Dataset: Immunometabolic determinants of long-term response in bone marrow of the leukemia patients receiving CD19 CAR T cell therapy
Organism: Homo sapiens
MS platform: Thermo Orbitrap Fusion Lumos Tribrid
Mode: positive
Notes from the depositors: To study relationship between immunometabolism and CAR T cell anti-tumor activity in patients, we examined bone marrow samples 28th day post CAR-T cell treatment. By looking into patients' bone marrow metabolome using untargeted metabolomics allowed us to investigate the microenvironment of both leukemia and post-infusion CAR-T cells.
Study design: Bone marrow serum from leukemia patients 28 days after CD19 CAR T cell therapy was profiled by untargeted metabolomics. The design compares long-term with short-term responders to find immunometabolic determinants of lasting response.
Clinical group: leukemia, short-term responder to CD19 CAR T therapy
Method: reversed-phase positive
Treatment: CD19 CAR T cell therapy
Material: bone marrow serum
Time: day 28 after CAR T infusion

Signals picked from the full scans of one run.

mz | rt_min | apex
137.9869 | 2.20 | 2.2e6
159.1128 | 2.21 | 5.8e5
145.0495 | 2.25 | 6.1e5
184.9925 | 2.26 | 6.1e5
145.0495 | 2.29 | 6.7e5
120.0236 | 2.31 | 7.0e5
129.0658 | 2.32 | 1.5e6
125.9862 | 2.33 | 1.4e6
159.0564 | 2.34 | 1.9e6
137.9869 | 2.35 | 2.3e6
130.0079 | 2.40 | 1.4e6
120.0235 | 2.40 | 7.0e5
137.9869 | 2.43 | 2.5e6
132.1019 | 2.43 | 1.2e6
154.0498 | 2.43 | 9.3e5
128.0192 | 2.43 | 6.0e5
138.9860 | 2.44 | 2.3e6
125.9862 | 2.44 | 1.5e6
128.9507 | 2.44 | 1.2e6
120.0235 | 2.46 | 7.5e5
130.0079 | 2.50 | 1.4e6
145.0495 | 2.52 | 6.4e5
221.0923 | 2.55 | 8.8e5
128.0192 | 2.56 | 6.6e5
128.0192 | 2.60 | 6.3e5
137.9869 | 2.61 | 2.5e6
125.9862 | 2.61 | 1.6e6
184.9925 | 2.61 | 1.3e6
130.9664 | 2.64 | 7.4e5
132.1019 | 2.67 | 6.3e5
212.0918 | 2.68 | 5.9e5
145.0495 | 2.69 | 6.0e5
120.0235 | 2.71 | 7.4e5
138.9861 | 2.72 | 2.4e6
140.9820 | 2.72 | 2.0e6
125.9862 | 2.72 | 1.5e6
130.0079 | 2.73 | 1.5e6
145.0495 | 2.74 | 7.2e5
120.0235 | 2.79 | 7.8e5
140.9820 | 2.80 | 2.0e6
120.0235 | 2.83 | 7.4e5
137.9869 | 2.84 | 2.7e6
116.9663 | 2.85 | 4.2e6
128.0192 | 2.85 | 6.3e5
167.9770 | 2.86 | 3.2e6
140.9820 | 2.88 | 2.1e6
110.0087 | 2.89 | 5.8e5
145.0495 | 2.89 | 6.5e5
120.0235 | 2.91 | 6.9e5
128.0192 | 2.91 | 6.5e5
140.9820 | 2.92 | 2.1e6
125.9862 | 2.92 | 1.6e6
145.0495 | 2.94 | 6.3e5
130.9664 | 2.98 | 8.3e5
120.0235 | 2.98 | 6.7e5
128.0192 | 2.99 | 6.4e5
138.9861 | 3.02 | 2.5e6
120.0235 | 3.02 | 7.5e5
130.0079 | 3.03 | 1.4e6
128.0192 | 3.03 | 6.6e5
130.0079 | 3.08 | 1.3e6
120.0235 | 3.08 | 6.6e5
140.9820 | 3.09 | 2.1e6
167.0562 | 3.09 | 8.1e5
145.0495 | 3.09 | 6.5e5
139.9872 | 3.09 | 6.0e5
138.9861 | 3.12 | 2.4e6
145.0495 | 3.12 | 6.9e5
128.0192 | 3.12 | 6.8e5
125.9862 | 3.13 | 1.7e6
130.0079 | 3.13 | 1.4e6
151.0965 | 3.13 | 6.1e5
120.0235 | 3.14 | 6.7e5
116.9663 | 3.15 | 5.0e6
140.9820 | 3.15 | 2.0e6
141.9586 | 3.17 | 5.0e6
138.9861 | 3.20 | 2.4e6
140.9820 | 3.21 | 2.0e6
145.0495 | 3.21 | 7.0e5
130.0079 | 3.25 | 1.3e6
149.0233 | 3.29 | 6.3e5
145.0495 | 3.33 | 6.9e5
130.0079 | 3.34 | 1.4e6
125.9862 | 3.35 | 1.6e6
128.0192 | 3.35 | 7.0e5
145.0495 | 3.36 | 6.9e5
138.9861 | 3.38 | 2.5e6
140.9820 | 3.38 | 2.1e6
130.9664 | 3.43 | 7.4e5
125.9862 | 3.46 | 1.7e6
110.0087 | 3.46 | 5.8e5
173.0785 | 3.47 | 1.0e6
151.0965 | 3.49 | 9.4e5
145.0495 | 3.49 | 6.7e5
135.9454 | 3.50 | 6.1e5
130.0079 | 3.53 | 1.4e6
128.0192 | 3.53 | 7.0e5
145.0495 | 3.56 | 7.3e5
126.9505 | 3.56 | 6.3e5
145.0495 | 3.60 | 6.8e5
138.9861 | 3.61 | 2.4e6
136.0756 | 3.61 | 8.4e5
120.0235 | 3.61 | 6.9e5
140.9819 | 3.64 | 2.1e6
128.9507 | 3.64 | 1.1e6
120.0235 | 3.64 | 6.6e5
115.9700 | 3.64 | 6.4e5
192.0656 | 3.65 | 3.2e6
136.0757 | 3.65 | 1.2e6
146.0600 | 3.65 | 1.1e6
128.0192 | 3.65 | 6.7e5
145.0495 | 3.66 | 7.0e5
135.9453 | 3.67 | 6.2e5
116.9663 | 3.68 | 5.0e6
140.9820 | 3.70 | 2.0e6
126.9505 | 3.70 | 6.5e5
110.0087 | 3.70 | 6.1e5
120.0235 | 3.70 | 6.1e5
145.0495 | 3.71 | 6.4e5
130.0079 | 3.73 | 1.3e6
128.0192 | 3.74 | 7.4e5
113.9637 | 3.75 | 2.1e6
151.0965 | 3.75 | 6.3e5
140.9820 | 3.76 | 2.0e6
126.9504 | 3.76 | 6.4e5
145.0495 | 3.77 | 7.2e5
128.9507 | 3.78 | 9.1e5
128.0192 | 3.79 | 6.8e5
115.9700 | 3.80 | 6.7e5
141.9586 | 3.84 | 4.4e6
367.1500 | 3.85 | 6.4e5
128.0192 | 3.86 | 6.7e5
125.9862 | 3.94 | 1.8e6
130.0079 | 3.94 | 1.3e6
128.0192 | 3.95 | 7.6e5
145.0495 | 3.95 | 7.2e5
151.0965 | 3.95 | 6.0e5
125.9862 | 3.98 | 1.7e6
135.9453 | 3.98 | 7.3e5
138.9861 | 3.99 | 2.2e6
145.0495 | 3.99 | 6.9e5
128.0192 | 4.00 | 7.1e5
128.9507 | 4.01 | 1.0e6
115.9700 | 4.02 | 6.7e5
117.9661 | 4.02 | 6.2e5
153.1274 | 4.05 | 9.2e5
126.9505 | 4.05 | 8.8e5
135.9453 | 4.05 | 8.6e5
120.0236 | 4.05 | 6.1e5
137.9869 | 4.06 | 2.5e6
145.0495 | 4.06 | 8.0e5
149.0233 | 4.06 | 5.7e5
138.9860 | 4.07 | 2.3e6
130.0079 | 4.07 | 1.3e6
140.9820 | 4.09 | 1.9e6
120.0237 | 4.09 | 5.8e5
132.0524 | 4.11 | 1.1e6
110.0087 | 4.12 | 6.0e5
131.0490 | 4.13 | 8.1e5
153.1273 | 4.13 | 7.7e5
140.9820 | 4.15 | 1.7e6
149.0597 | 4.15 | 1.2e6
104.0575 | 4.17 | 1.4e6
132.0524 | 4.18 | 3.5e6
131.0491 | 4.18 | 2.2e6
189.0716 | 4.18 | 2.0e6
113.9636 | 4.18 | 1.8e6
125.9862 | 4.18 | 1.7e6
149.0597 | 4.18 | 1.5e6
188.0682 | 4.18 | 1.4e6
103.0542 | 4.18 | 1.3e6
108.0524 | 4.18 | 1.1e6
168.0862 | 4.18 | 8.5e5
119.0686 | 4.18 | 8.4e5
149.0233 | 4.18 | 7.6e5
107.0491 | 4.18 | 7.2e5
122.0810 | 4.18 | 5.7e5
150.0631 | 4.19 | 2.3e6
126.1364 | 4.19 | 1.3e6
297.0827 | 4.21 | 1.1e6
153.1274 | 4.21 | 9.1e5
299.0620 | 4.21 | 5.8e5
141.9586 | 4.22 | 4.5e6
113.9636 | 4.22 | 2.2e6
126.1364 | 4.22 | 1.2e6
114.9711 | 4.22 | 1.1e6
126.9504 | 4.22 | 9.1e5
167.1002 | 4.22 | 8.2e5
163.9403 | 4.22 | 7.8e5
128.0192 | 4.22 | 7.4e5
117.9661 | 4.22 | 6.3e5
373.0806 | 4.22 | 6.2e5
118.9427 | 4.23 | 7.1e5
135.9453 | 4.24 | 9.4e5
145.0496 | 4.24 | 8.4e5
135.9454 | 4.27 | 1.0e6
151.0965 | 4.27 | 5.9e5
223.0638 | 4.28 | 1.9e6
130.0079 | 4.29 | 1.1e6
167.9769 | 4.31 | 2.6e6
